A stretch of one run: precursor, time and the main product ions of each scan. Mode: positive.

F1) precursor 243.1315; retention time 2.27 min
m/z 86.0965 41, 95.0443 43, 97.0673 38, 131.1066 45, 132.1005 54, 133.1009 10, 147.1111 53, 197.1294 100, 202.9693 36, 225.1184 52.

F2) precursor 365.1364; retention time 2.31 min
m/z 109.0965 18, 116.0345 13, 162.0066 14, 163.0398 12, 167.0678 32, 191.0502 7, 208.9938 14, 218.1362 14, 225.0871 14, 235.1083 9, 260.9233 16, 279.1168 10, 281.1168 20, 306.1611 14, 311.0374 9, 319.1353 8, 319.1563 8, 321.1537 5, 327.2089 10, 329.0889 9, 346.1312 19, 363.1707 100.

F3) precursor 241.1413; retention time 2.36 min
m/z 76.0418 19, 81.0684 18, 93.0696 17, 99.0441 21, 156.0770 14, 157.1219 16, 167.1108 12, 179.1149 24, 181.1564 5, 182.0566 14, 183.0974 5, 194.1245 11, 197.1284 15, 205.1951 15, 207.1421 15, 213.1122 12, 219.0123 3, 223.1971 18, 229.0783 15, 241.1399 100.

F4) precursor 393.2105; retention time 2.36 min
m/z 177.0677 64, 182.0768 67, 193.0515 63, 213.1251 57, 213.1676 100, 244.9152 53, 269.1227 59, 279.1417 52, 309.1412 63, 330.1202 53, 334.1966 44, 347.1700 38, 370.1919 53, 376.2996 25, 384.1700 47, 391.1977 31.

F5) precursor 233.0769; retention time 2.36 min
m/z 213.9909 17, 233.0766 100.

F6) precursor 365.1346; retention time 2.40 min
m/z 82.0260 5, 95.0558 5, 127.0273 3, 139.0433 6, 151.1065 7, 162.0691 4, 184.0599 4, 185.0229 6, 201.1317 9, 204.1211 5, 211.0661 4, 235.1010 4, 249.0730 5, 276.3124 2, 284.1777 4, 288.0722 6, 305.1183 6, 319.1520 4, 326.0106 3, 327.0674 5, 337.1573 3, 342.1739 3, 347.1446 3, 347.3117 6, 360.1788 9, 363.1328 7, 363.4377 1, 365.1302 100.

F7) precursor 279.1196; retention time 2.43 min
m/z 111.1222 8, 120.0826 31, 123.1156 13, 155.0952 7, 179.0695 7, 199.0894 12, 206.0471 9, 219.0984 10, 228.0896 10, 233.1274 7, 260.1556 3, 279.1199 100.

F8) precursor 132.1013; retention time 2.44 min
m/z 113.9588 10, 132.1040 100.

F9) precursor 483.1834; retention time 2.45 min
m/z 137.0509 3, 209.0084 3, 222.0653 2, 239.0254 2, 244.9840 1, 255.1148 5, 258.0721 3, 267.1210 2, 281.1304 5, 283.1521 3, 294.1461 3, 297.1024 3, 298.1109 2, 298.2126 2, 314.2068 3, 323.1852 2, 337.0556 3, 342.2289 5, 367.1102 2, 409.2107 2, 423.2035 4, 431.1157 2, 481.2639 34, 483.1883 100.

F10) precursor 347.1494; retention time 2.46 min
m/z 107.0509 43, 123.0435 32, 129.1017 21, 160.0559 46, 165.0783 29, 177.0550 52, 177.0876 27, 181.0807 24, 183.0760 27, 195.0712 32, 205.0882 22, 211.0735 100, 212.0761 49, 218.0738 25, 225.0839 22, 233.0833 57, 245.0973 35, 247.1139 21, 254.0863 27, 275.1048 54, 288.0582 21, 291.1996 23, 303.0874 22, 306.2392 22, 311.1258 32, 345.0926 32, 345.1360 21, 347.1471 50.

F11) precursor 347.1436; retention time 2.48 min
m/z 107.0489 9, 129.0639 12, 165.0724 17, 176.0791 8, 181.0841 34, 194.0915 8, 198.1132 8, 211.0737 100, 212.0733 12, 225.0950 23, 227.0718 9, 235.0748 16, 240.0680 15, 251.1009 19, 253.0858 16, 257.0846 8, 261.0875 13, 266.1866 10, 275.0998 12, 276.8784 10, 293.1191 14, 295.1924 10, 297.1096 8, 301.1070 13, 311.1251 29, 312.1292 14, 317.1323 9, 347.1425 17.

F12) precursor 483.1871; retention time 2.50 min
m/z 150.0610 8, 209.0679 8, 227.0804 10, 237.1129 6, 245.0483 8, 265.0876 10, 267.1492 7, 275.0827 7, 281.1226 6, 283.0645 9, 285.1097 11, 293.0212 6, 293.1365 16, 297.1187 9, 315.0769 7, 315.1181 24, 316.1403 10, 322.0668 7, 338.0724 9, 353.1807 13, 358.1200 10, 381.1802 9, 383.1274 8, 423.1625 9, 455.1363 9, 465.2292 9, 480.2917 7, 481.2601 100.

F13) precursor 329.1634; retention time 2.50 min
m/z 107.0476 100, 113.1005 35, 123.0775 17, 149.0920 30, 161.0932 17, 167.0675 17, 173.0527 17, 174.9861 16, 175.0345 46, 180.9968 15, 197.0543 23, 203.1029 17, 210.1232 31, 217.0483 21, 217.0838 16, 221.0916 17, 231.1069 19, 233.0799 17, 234.0795 18, 239.1410 23, 250.1509 21, 267.1626 21, 275.1178 35, 278.0920 22, 295.1048 17, 310.1696 16, 327.0796 34, 327.1576 16.

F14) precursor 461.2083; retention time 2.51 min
m/z 107.0417 29, 115.0387 52, 119.0871 30, 133.0503 46, 149.0600 47, 163.1468 25, 173.0933 50, 181.0494 29, 187.0760 28, 191.1075 50, 203.0519 29, 203.0733 56, 209.1128 100, 215.1004 47, 223.0237 35, 233.0855 25, 235.0996 28, 245.1089 53, 259.0784 27, 263.1246 61, 265.1497 26, 281.1324 29, 293.1373 30, 297.0934 36, 299.1365 29, 343.1317 31, 344.1385 29, 459.2807 41.

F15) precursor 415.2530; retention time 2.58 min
m/z 86.0949 6, 89.0607 15, 132.0661 4, 133.0511 7, 133.0869 28, 135.1052 4, 175.0974 3, 177.1121 24, 178.1191 3, 195.1267 4, 202.1065 5, 203.1376 5, 205.0931 4, 221.1281 7, 237.1252 5, 267.0587 5, 283.1764 7, 309.1908 3, 321.1879 3, 323.1801 4, 328.1973 5, 356.1724 4, 371.2302 4, 372.2281 5, 397.2266 4, 397.2535 4, 413.2049 3, 415.2559 100.

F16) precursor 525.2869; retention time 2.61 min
m/z 85.0572 6, 172.1302 5, 185.0791 6, 193.0291 5, 199.0590 8, 211.0896 5, 219.0880 6, 245.1162 6, 249.1306 4, 251.0997 7, 253.1102 5, 265.1436 6, 267.1575 28, 282.0966 6, 283.1118 8, 283.1509 15, 294.1401 5, 299.9281 5, 309.0412 5, 321.1259 7, 323.1416 10, 327.1789 5, 337.1071 5, 355.2460 5, 366.1297 5, 385.1369 5, 505.2855 4, 525.2806 100.

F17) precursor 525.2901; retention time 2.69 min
m/z 127.0412 3, 129.0993 3, 167.0803 5, 181.0450 10, 195.0968 6, 207.0532 3, 219.0994 26, 253.0927 4, 265.1409 8, 267.1570 5, 271.0792 4, 280.1467 3, 281.1508 4, 282.1415 4, 294.1118 3, 306.1452 5, 311.0555 4, 321.0984 3, 325.1494 5, 338.1095 3, 343.1024 4, 395.9379 3, 452.2699 4, 479.2724 2, 509.2584 3, 509.8657 3, 523.1833 3, 525.2832 100.

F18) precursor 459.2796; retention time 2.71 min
m/z 133.0820 21, 134.0964 12, 177.1101 26, 199.0795 9, 211.0641 10, 217.0775 11, 219.1179 9, 221.1329 10, 229.0521 14, 239.1462 12, 243.0550 12, 260.0809 11, 262.1784 7, 269.0027 7, 275.0193 8, 275.1762 9, 321.1437 12, 327.2019 8, 328.2142 15, 329.1554 14, 396.0875 12, 412.1930 9, 423.1957 10, 426.2110 11, 435.0764 8, 438.1769 9, 457.2459 13, 459.2745 100.

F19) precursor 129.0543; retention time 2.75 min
m/z 101.0604 100, 129.0531 42.

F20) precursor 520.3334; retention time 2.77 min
m/z 131.0715 14, 133.0926 18, 134.0889 16, 159.0778 19, 173.1336 11, 174.0630 12, 175.0927 16, 177.1097 13, 189.0900 14, 215.1006 11, 219.1066 91, 223.1325 11, 237.1171 12, 265.1479 12, 267.1560 29, 301.0763 14, 321.1363 11, 327.2008 11, 341.1373 12, 366.0308 12, 406.9934 15, 431.1272 11, 431.1686 12, 443.1955 11, 480.5019 13, 501.1975 13, 503.3045 100, 520.3262 88.

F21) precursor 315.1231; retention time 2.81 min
m/z 99.0402 8, 103.0363 10, 105.0324 13, 120.0798 14, 149.0569 100, 150.0672 14, 151.0407 18, 151.0867 9, 152.0410 7, 180.1428 8, 209.0789 9, 223.1773 7, 233.0808 7, 243.0535 7, 254.2603 9, 257.9741 14, 264.0448 12, 269.1302 8, 275.0671 7, 277.1181 15, 279.1427 13, 295.0840 24, 296.1826 7, 297.1172 9, 299.1162 5, 299.1496 9, 313.1589 14, 313.3315 13.

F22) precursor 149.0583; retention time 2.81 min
m/z 102.0106 11, 107.0442 20, 122.0190 5, 149.0585 100.

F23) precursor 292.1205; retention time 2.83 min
m/z 99.0422 16, 122.0252 29, 135.0862 30, 143.0834 23, 171.0962 21, 182.0581 9, 204.0740 13, 221.1147 22, 233.0787 19, 239.0761 16, 247.1697 10, 248.1626 26, 257.1364 22, 271.1042 18, 274.1117 60, 292.1242 100.

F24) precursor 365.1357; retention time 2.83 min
m/z 156.0864 8, 157.0627 10, 161.0535 13, 167.0731 23, 171.1096 11, 198.0634 7, 211.0191 8, 243.0923 6, 245.0627 8, 248.0251 8, 253.0741 9, 280.1577 8, 285.1133 3, 301.1346 7, 305.2364 10, 307.1551 8, 311.1574 10, 313.1018 11, 323.1517 6, 329.1429 8, 345.1417 11, 346.1405 7, 346.9978 7, 347.1655 12, 347.2093 2, 351.1782 8, 363.1872 15, 365.1381 100.

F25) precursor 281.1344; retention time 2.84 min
m/z 123.0447 31, 131.0899 19, 133.0200 23, 135.0799 23, 147.1168 30, 167.0643 26, 181.0403 21, 203.0708 15, 223.0891 27, 225.0716 18, 237.0143 21, 241.2095 24, 255.1222 33, 263.1136 21, 263.2403 12, 265.1437 32, 265.1823 16, 277.0966 39, 277.1266 21, 281.1326 100.

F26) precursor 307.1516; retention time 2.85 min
m/z 111.0799 7, 149.0226 7, 159.8325 2, 175.1289 5, 176.1087 5, 209.1511 3, 219.1120 6, 227.1662 3, 243.2110 3, 245.2347 4, 249.1061 6, 267.1605 2, 271.1541 6, 273.1886 10, 285.0625 6, 286.0697 10, 287.1687 8, 289.0298 12, 289.1378 8, 293.1827 9, 305.1264 4, 307.1490 100.

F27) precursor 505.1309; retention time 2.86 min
m/z 174.1307 63, 181.0476 85, 184.1387 58, 209.1545 100, 243.1344 60, 249.1113 45, 263.1068 66, 277.0703 51, 277.1561 55, 279.1442 43, 281.0970 47, 293.1350 66, 339.1296 60, 341.1403 44, 352.1163 61, 363.0717 38, 394.2397 73, 413.1503 62, 430.9064 42, 431.7423 39, 444.1857 44, 469.2767 45, 486.2751 92, 488.2624 48, 502.2243 40, 503.1457 94, 503.2128 40, 503.2680 36.

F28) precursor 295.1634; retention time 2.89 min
m/z 93.0681 7, 95.0861 11, 97.0358 10, 121.0416 10, 139.0461 6, 157.1196 5, 177.1090 10, 181.0411 8, 181.0864 8, 197.0116 8, 197.1363 8, 199.0793 6, 211.0706 10, 219.0925 8, 232.0988 6, 234.9907 5, 235.0856 5, 253.1218 4, 255.1011 9, 259.1061 11, 263.0872 7, 264.1232 7, 277.1458 12, 279.1485 7, 293.1745 7, 295.1611 100.

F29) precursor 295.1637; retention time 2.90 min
m/z 97.1002 8, 114.0564 8, 123.0811 7, 139.0447 4, 149.0419 5, 154.0767 4, 184.0162 3, 203.1278 4, 211.0725 3, 231.0173 7, 231.1673 5, 234.0989 4, 234.1853 5, 234.9883 5, 237.0745 4, 277.1906 10, 279.1344 4, 279.1680 7, 286.0277 5, 293.2089 5, 295.1644 100.

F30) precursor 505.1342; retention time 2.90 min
m/z 124.1190 18, 131.0731 18, 144.0421 25, 165.0547 18, 173.0958 20, 173.1340 22, 177.1678 16, 191.1426 18, 193.0942 20, 195.2078 20, 210.0795 15, 265.1439 18, 267.1516 26, 319.1453 17, 327.1219 21, 335.1286 17, 343.1037 17, 343.1563 20, 352.2157 14, 400.0968 19, 409.2045 21, 413.1060 20, 443.2292 17, 444.1720 15, 447.2241 18, 491.1381 15, 503.2998 23, 505.1383 100.

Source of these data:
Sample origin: Homo sapiens
Mass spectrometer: maXis
Preparation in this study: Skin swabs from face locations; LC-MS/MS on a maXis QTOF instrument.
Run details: treatment: Colgate facial cleanser; material: facial skin swab; time: day 1, 8 hours after first use
Dataset: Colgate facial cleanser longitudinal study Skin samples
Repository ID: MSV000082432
